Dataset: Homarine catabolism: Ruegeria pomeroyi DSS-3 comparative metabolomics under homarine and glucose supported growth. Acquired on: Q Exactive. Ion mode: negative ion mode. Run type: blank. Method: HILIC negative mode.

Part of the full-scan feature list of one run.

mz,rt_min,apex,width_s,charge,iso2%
351.1294,2.17,6.3e4,8,-,-
241.0719,2.17,4.6e4,9,-,-
227.3981,2.17,4.5e4,13,-,-
61.0366,2.17,3.1e4,6,-,-
91.0207,2.19,3.2e5,3,-,-
166.0802,2.19,1.7e5,5,-,-
139.0914,2.19,1.5e5,5,-,-
162.9020,2.19,1.1e5,14,-,-
211.1022,2.19,7.2e4,6,-,-
151.0915,2.19,7.1e4,9,-,-
149.0234,2.19,4.4e4,7,-,-
215.0924,2.19,3.2e4,9,-,-
227.0559,2.20,5.2e4,4,-,-
85.9983,2.20,3.7e4,25,-,-
203.0554,2.22,2.4e5,4,-,-
265.1293,2.22,2.4e5,3,-,-
136.0695,2.22,2.1e5,6,-,-
245.0665,2.22,1.9e5,6,-,-
309.1014,2.22,1.4e5,4,-,-
109.0094,2.22,1.2e5,4,-,-
150.0009,2.22,1.2e5,4,-,-
103.0388,2.22,1.0e5,4,-,-
143.0703,2.22,1.0e5,5,-,-
159.1017,2.22,9.9e4,4,-,-
177.0186,2.22,9.6e4,3,-,-
187.0611,2.22,7.9e4,19,-,-
199.0606,2.22,7.8e4,6,-,-
201.0765,2.22,5.3e4,11,-,-
112.0392,2.22,4.8e4,7,-,-
61.0260,2.22,4.5e4,35,-,-
216.1075,2.22,4.2e4,4,-,-
61.0089,2.22,3.4e4,22,-,-
66.0085,2.23,2.1e5,6,-,-
215.0995,2.23,1.6e5,5,-,-
98.0235,2.23,1.2e5,116,-,-
84.0191,2.23,1.0e5,9,-,-
312.1707,2.23,8.5e4,9,-,-
117.0545,2.23,7.3e4,7,-,-
431.2073,2.23,7.3e4,6,-,-
173.0452,2.23,7.0e4,5,-,-
143.0339,2.23,6.5e4,6,-,-
313.0716,2.23,6.0e4,4,-,-
164.0456,2.23,4.7e4,38,-,-
110.0235,2.23,4.1e4,32,-,-
108.0384,2.23,3.5e4,16,-,-
211.0971,2.23,3.4e4,15,-,-
100.9448,2.25,2.3e5,147,-,-
129.0545,2.25,7.1e4,8,-,-
123.9009,2.25,4.0e4,65,-,-
170.0813,2.27,3.8e4,21,-,-
194.9052,2.28,3.0e5,138,-,-
114.9333,2.28,3.6e4,69,-,-
206.0462,2.28,3.5e4,28,-,-
61.0167,2.30,1.6e5,9,-,-
88.9867,2.30,5.2e4,60,-,-
135.9699,2.30,4.3e4,93,-,-
90.9701,2.30,3.8e4,16,-,-
164.8990,2.33,6.2e4,13,-,-
188.9387,2.33,3.7e4,9,-,-
138.0662,2.36,1.3e5,22,-,-
135.0665,2.36,8.6e4,8,-,-
137.0346,2.36,7.6e4,10,-,-
172.0619,2.36,6.7e4,9,-,-
189.0773,2.36,6.7e4,7,-,-
119.0603,2.36,6.3e4,14,-,-
133.0396,2.36,5.5e4,8,-,-
89.0132,2.36,5.4e4,11,-,-
200.0936,2.36,4.6e4,25,-,-
184.0619,2.36,4.1e4,9,-,-
132.0192,2.36,4.1e4,24,-,-
225.0890,2.36,4.0e4,9,-,-
183.0666,2.36,3.7e4,9,-,-
92.0322,2.36,3.1e4,7,-,-
135.0301,2.36,3.1e4,13,-,-
233.0663,2.38,2.4e5,15,1,-
87.0438,2.38,2.1e5,26,-,-
71.0125,2.38,4.0e4,26,-,-
90.0085,2.41,7.2e4,9,-,-
161.0456,2.41,6.1e4,9,-,-
165.0772,2.41,6.0e4,16,-,-
190.0727,2.41,5.4e4,7,-,-
216.0885,2.41,5.1e4,20,-,-
154.9976,2.41,4.6e4,12,-,-
174.0775,2.41,4.2e4,18,-,-
110.0235,2.41,3.5e4,11,-,-
311.9018,2.41,3.0e4,11,-,-
96.9762,2.42,3.2e5,70,-,-
122.9664,2.42,5.3e4,24,-,-
126.9038,2.42,3.8e4,26,-,-
227.3898,2.42,3.7e4,8,-,-
227.3938,2.44,3.9e4,20,-,-
61.0367,2.44,3.3e4,9,-,-
195.9051,2.45,5.7e4,22,-,-
272.8832,2.45,5.5e4,31,-,-
76.0109,2.45,4.1e4,122,-,-
250.1447,2.45,4.0e4,16,-,-
146.9649,2.45,4.0e4,35,-,-
336.8985,2.49,4.7e4,19,-,-
61.0166,2.50,1.2e5,6,-,-
152.9853,2.50,6.7e4,13,-,-
61.0260,2.50,4.4e4,11,-,-
248.0798,2.50,3.9e4,11,-,-
161.0822,2.52,6.2e4,15,-,-
174.9612,2.52,4.2e4,23,-,-
98.0347,2.52,4.1e4,8,-,-
134.9720,2.52,3.8e4,18,-,-
234.9321,2.52,3.8e4,21,-,-
140.0454,2.52,3.5e4,12,-,-
143.0703,2.52,3.0e4,11,-,-
140.0093,2.53,6.4e4,35,-,-
78.9176,2.53,4.1e4,46,-,-
79.9560,2.53,4.0e4,18,-,-
129.0294,2.53,3.1e4,33,-,-
152.0456,2.55,4.5e4,43,-,-
258.9212,2.58,3.9e4,15,-,-
146.0237,2.58,3.3e4,10,-,-
200.0936,2.60,3.7e4,12,-,-
175.0617,2.61,1.0e5,6,-,-
119.0239,2.61,6.7e4,5,-,-
227.3891,2.61,4.2e4,11,-,-
157.0860,2.61,3.9e4,14,-,-
216.0884,2.61,3.4e4,9,-,-
116.0341,2.63,4.1e4,15,-,-
61.0165,2.64,2.0e5,4,-,-
227.3863,2.64,4.3e4,8,-,-
139.9744,2.64,3.0e4,18,-,-
298.9564,2.68,3.3e4,10,-,-
61.0175,2.69,1.1e5,10,-,-
157.0112,2.69,3.3e4,14,-,-
127.0025,2.71,4.5e4,26,-,-
89.0132,2.71,4.3e4,7,-,-
96.9761,2.74,3.4e5,5,-,-
339.2000,2.74,3.8e4,15,-,-
115.0056,2.76,4.8e4,34,-,-
133.0396,2.76,3.7e4,17,-,-
115.0025,2.77,3.1e4,7,-,-
337.3305,2.77,3.0e4,9,-,-
132.0192,2.77,2.9e4,11,-,-
214.0801,2.79,9.4e4,60,-,-
234.9321,2.79,3.8e4,22,-,-
160.0507,2.80,5.2e4,50,-,-
474.2858,2.80,5.0e4,30,-,-
140.0454,2.80,4.8e4,23,-,-
61.0035,2.82,5.3e4,10,-,-
139.0501,2.82,3.2e4,14,-,-
206.0461,2.83,3.7e4,12,-,-
248.0797,2.85,4.2e4,7,-,-
85.9983,2.85,3.2e4,14,-,-
294.1790,2.85,3.0e4,7,-,-
61.0358,2.87,1.0e5,8,-,-
63.9994,2.87,5.8e4,113,-,-
116.0341,2.87,4.0e4,13,-,-
145.0510,2.88,3.0e5,10,-,-
121.0508,2.88,2.5e5,6,-,-
148.0506,2.88,2.3e5,5,-,-
133.0508,2.88,2.1e5,6,-,-
136.0504,2.88,2.1e5,5,-,-
130.0399,2.88,1.9e5,6,-,-
65.9972,2.88,1.9e5,8,-,-
163.0616,2.88,1.7e5,5,-,-
122.0348,2.88,1.7e5,10,-,-
159.0666,2.88,1.7e5,10,-,-
138.0661,2.88,1.6e5,6,-,-
131.0352,2.88,1.6e5,5,-,-
171.0667,2.88,1.5e5,5,-,-
66.0085,2.88,1.5e5,10,-,-
95.0238,2.88,1.1e5,25,-,-
134.0712,2.88,1.1e5,4,-,-
135.0664,2.88,1.0e5,11,-,-
108.0190,2.88,9.5e4,11,-,-
149.0458,2.88,9.5e4,6,-,-
67.0288,2.88,8.6e4,75,-,-
162.0776,2.88,7.2e4,17,-,-
146.0349,2.88,5.3e4,25,-,-
135.0300,2.88,4.3e4,6,-,-
225.0888,2.88,4.2e4,9,-,-
184.0619,2.88,4.0e4,18,-,-
123.0188,2.88,3.8e4,10,-,-
137.0457,2.88,3.1e4,13,-,-
95.0601,2.88,3.1e4,8,-,-
122.0712,2.88,3.0e4,10,-,-
96.0554,2.90,9.5e4,5,-,-
165.0772,2.90,3.3e4,9,-,-
165.0194,2.91,2.9e4,10,-,-
115.0024,2.95,3.3e4,12,-,-
161.0822,2.96,5.1e4,34,-,-
190.0728,2.96,4.3e4,10,-,-
332.8841,2.96,3.2e4,16,-,-
61.0033,2.98,5.9e4,12,-,-
265.1572,2.99,3.1e4,18,-,-
227.3820,3.01,4.2e4,14,-,-
221.0812,3.01,2.9e4,8,-,-
167.8766,3.04,3.2e4,9,-,-
157.0860,3.06,3.2e4,20,-,-
61.0166,3.07,1.7e5,8,-,-
185.0823,3.07,3.2e4,12,-,-
214.0809,3.09,6.7e4,9,-,-
130.0566,3.09,5.0e4,9,-,-
294.1791,3.09,4.0e4,8,-,-
69.0081,3.10,1.3e5,6,-,-
108.0554,3.10,1.2e5,5,-,-
100.0391,3.10,7.3e4,46,-,-
133.0397,3.10,5.8e4,6,-,-
164.0456,3.10,4.5e4,13,-,-
135.0301,3.10,4.1e4,9,-,-
191.0931,3.10,3.8e4,25,-,-
135.0553,3.10,3.8e4,13,-,-
71.0125,3.10,3.6e4,7,-,-
108.0384,3.10,2.9e4,9,-,-
133.9906,3.12,5.6e4,20,-,-
146.0237,3.12,3.9e4,35,-,-
114.9337,3.12,3.1e4,22,-,-
414.8756,3.12,2.9e4,11,-,-
277.1445,3.12,2.9e4,7,-,-
128.0533,3.14,7.0e4,13,-,-
206.1625,3.15,4.3e4,53,-,-
164.0343,3.15,4.1e4,10,-,-
250.1447,3.15,3.9e4,42,-,-
134.9720,3.15,3.8e4,16,-,-
76.0108,3.17,4.8e4,67,-,-
210.9132,3.17,3.1e4,21,-,-
139.9745,3.17,3.0e4,8,-,-
122.0348,3.18,1.4e5,9,-,-
311.1687,3.18,6.9e4,25,-,-
133.0589,3.18,3.0e4,19,-,-
123.0188,3.18,2.9e4,8,-,-
227.3770,3.20,5.5e4,25,-,-
241.2167,3.20,3.0e4,9,-,-
156.9955,3.22,3.4e4,5,-,-
140.0454,3.26,4.2e4,12,-,-
136.9903,3.28,8.9e4,18,-,-
206.0463,3.28,3.5e4,21,-,-
89.0132,3.29,4.4e4,37,-,-
115.0024,3.29,3.9e4,9,-,-
61.0366,3.29,3.7e4,10,-,-
205.1592,3.31,2.2e5,398,-,-
188.9387,3.31,3.8e4,8,-,-
157.0113,3.31,3.6e4,16,-,-
160.0507,3.31,3.2e4,10,-,-
159.0666,3.33,1.2e5,10,-,-
134.0713,3.33,8.3e4,9,-,-
90.0085,3.33,7.2e4,26,-,-
119.0602,3.33,5.7e4,15,-,-
474.2857,3.33,4.6e4,18,-,-
161.0823,3.33,4.5e4,7,-,-
210.0779,3.33,3.3e4,11,-,-
133.0508,3.34,1.9e5,9,-,-
66.0085,3.34,1.8e5,7,-,-
61.0166,3.34,1.4e5,6,-,-
157.0510,3.34,1.4e5,9,-,-
186.0777,3.34,1.1e5,8,-,-
93.0081,3.34,1.0e5,8,-,-
69.0081,3.34,8.4e4,8,-,-
144.0556,3.34,8.1e4,8,-,-
98.0347,3.34,4.5e4,21,-,-
123.0188,3.34,4.4e4,22,-,-
200.0936,3.34,4.4e4,12,-,-
135.0553,3.34,4.1e4,8,-,-
156.0558,3.34,3.9e4,8,-,-
225.0888,3.34,3.8e4,21,-,-
185.0823,3.34,3.7e4,12,-,-
120.0191,3.34,3.7e4,9,-,-
164.0820,3.34,3.2e4,6,-,-
123.0664,3.34,2.9e4,6,-,-
72.0078,3.36,5.4e4,33,-,-
107.0356,3.37,3.1e5,4,-,-
136.9355,3.37,3.1e4,16,-,-
112.9843,3.39,1.2e5,16,-,-
215.0555,3.39,4.8e4,34,-,-
151.9100,3.39,3.9e4,14,-,-
171.1017,3.39,3.7e4,23,-,-
293.8910,3.39,3.0e4,11,-,-
71.0125,3.41,4.4e4,13,-,-
87.0187,3.42,5.0e4,37,-,-
61.0268,3.42,4.1e4,17,-,-
116.0341,3.44,3.4e4,26,-,-
220.7923,3.45,3.4e4,9,-,-
164.9854,3.45,3.1e4,8,-,-
61.0259,3.47,5.5e4,61,-,-
206.1626,3.47,4.5e4,11,-,-
164.0344,3.47,4.1e4,18,-,-
101.0343,3.47,3.1e4,10,-,-
118.0035,3.47,3.0e4,18,-,-
73.0282,3.48,1.5e5,85,-,-
311.9015,3.48,4.7e4,30,-,-
85.9983,3.50,3.8e4,9,-,-
243.0176,3.50,3.7e4,6,-,-
114.9329,3.50,2.9e4,9,-,-
161.0454,3.52,4.5e4,20,-,-
61.1148,3.53,1.6e5,113,-,-
129.0909,3.53,7.3e4,62,-,-
178.0263,3.55,5.2e4,23,-,-
227.3733,3.55,4.9e4,15,-,-
122.9663,3.55,3.9e4,35,-,-
169.0689,3.56,1.4e5,19,-,-
174.0775,3.56,4.6e4,12,-,-
370.8686,3.56,4.2e4,10,-,-
134.9720,3.56,4.1e4,35,-,-
129.0546,3.56,3.7e4,14,-,-
135.9699,3.58,2.9e4,7,-,-
141.0738,3.59,3.5e4,18,-,-
94.0285,3.59,3.2e4,10,-,-
118.0398,3.61,1.8e5,9,-,-
133.0396,3.61,6.0e4,25,-,-
89.0132,3.61,5.5e4,7,-,-
173.0454,3.61,5.3e4,14,-,-
339.2000,3.61,4.7e4,9,-,-
132.0193,3.61,4.1e4,27,-,-
336.8985,3.63,5.6e4,59,-,-
188.0021,3.63,4.9e4,15,-,-
258.9209,3.64,5.8e4,19,-,-
150.9878,3.64,4.8e4,21,-,-
76.9867,3.64,3.8e4,9,-,-
61.0357,3.66,7.6e4,5,-,-
168.0657,3.67,1.5e5,13,-,-
357.0614,3.67,5.7e4,27,-,-
150.0550,3.67,4.4e4,9,-,-
61.0366,3.67,3.7e4,9,-,-
168.9985,3.69,1.6e5,19,-,-
160.9716,3.69,7.4e4,15,-,-
110.9745,3.71,2.5e5,15,-,-
112.0391,3.71,6.3e4,26,-,-
116.0341,3.71,4.0e4,11,-,-
110.0427,3.71,3.3e4,18,-,-
187.0615,3.72,5.7e4,19,-,-
185.0822,3.72,4.9e4,13,-,-
146.0349,3.75,5.3e4,38,-,-
173.0458,3.75,4.2e4,26,-,-
135.0552,3.75,3.7e4,25,-,-
183.0667,3.75,3.5e4,9,-,-
61.0157,3.77,9.0e4,9,-,-
140.9850,3.77,5.1e4,41,-,-
158.0448,3.78,2.0e5,28,-,-
236.1244,3.78,3.1e4,8,-,-
158.0073,3.80,2.0e5,261,-,-
214.0798,3.80,9.8e4,23,-,-
113.0344,3.80,5.4e4,24,-,-
115.0024,3.80,5.4e4,43,-,-
138.0298,3.80,4.6e4,26,-,-
118.0035,3.80,3.9e4,15,-,-
87.0187,3.80,3.5e4,36,-,-
121.0031,3.80,3.4e4,10,-,-
283.6373,3.80,2.9e4,10,-,-
155.0009,3.82,7.7e4,15,-,-
256.9194,3.82,4.4e4,11,-,-
227.3701,3.83,4.7e4,12,-,-
84.9499,3.85,2.6e5,13,-,-
176.9055,3.85,5.6e4,30,-,-
165.0772,3.85,5.4e4,23,-,-
174.9058,3.85,5.4e4,9,-,-
100.0026,3.85,4.2e4,23,-,-
85.0394,3.85,3.7e4,39,-,-
135.9698,3.85,3.3e4,15,-,-
224.7897,3.85,3.1e4,39,-,-
210.0588,3.86,1.2e5,24,-,-
108.9950,3.86,6.9e4,62,-,-
248.0797,3.86,5.3e4,25,-,-
169.8765,3.86,5.1e4,55,-,-
370.8688,3.86,4.1e4,16,-,-
157.0148,3.88,2.5e5,538,-,-
95.0238,3.88,1.3e5,16,-,-
82.0479,3.88,9.3e4,255,-,-
92.0492,3.88,6.4e4,20,-,-
61.0026,3.88,6.2e4,19,-,-
78.9176,3.88,3.7e4,25,-,-
92.0241,3.90,3.1e5,30,-,-
66.0085,3.90,1.8e5,6,-,-
99.0187,3.90,1.5e5,19,-,-
89.0132,3.90,7.2e4,13,-,-
116.0242,3.90,7.1e4,18,-,-
76.9867,3.90,5.9e4,8,-,-
161.0823,3.90,5.8e4,16,-,-
152.0455,3.90,4.9e4,45,-,-
202.0727,3.90,4.8e4,9,-,-
84.0442,3.90,3.4e4,9,-,-
215.0920,3.90,3.4e4,7,-,-
87.0075,3.91,7.5e4,19,-,-
156.9431,3.91,6.1e4,55,-,-
123.0665,3.91,4.7e4,24,-,-
171.1016,3.91,4.5e4,18,-,-
164.0456,3.91,3.5e4,18,-,-
163.0755,3.93,1.4e5,6,-,-
190.0727,3.93,4.6e4,30,-,-
160.0508,3.93,4.0e4,15,-,-
201.0772,3.93,3.9e4,11,-,-
115.0388,3.94,8.5e4,45,-,-
72.9918,3.94,5.6e4,29,-,-
133.0589,3.94,4.4e4,33,-,-
216.0885,3.94,3.4e4,23,-,-
156.9955,3.94,3.1e4,17,-,-
211.0970,3.96,4.7e4,6,-,-
332.8838,3.96,3.9e4,10,-,-
144.9744,3.96,3.2e4,15,-,-
129.0546,3.98,3.9e4,45,-,-
178.8423,3.99,1.8e5,54,-,-
155.9459,3.99,8.2e4,55,-,-
164.0344,3.99,5.3e4,22,-,-
174.9058,3.99,4.5e4,11,-,-
250.1447,3.99,3.3e4,10,-,-
176.8425,4.01,2.7e5,65,-,-
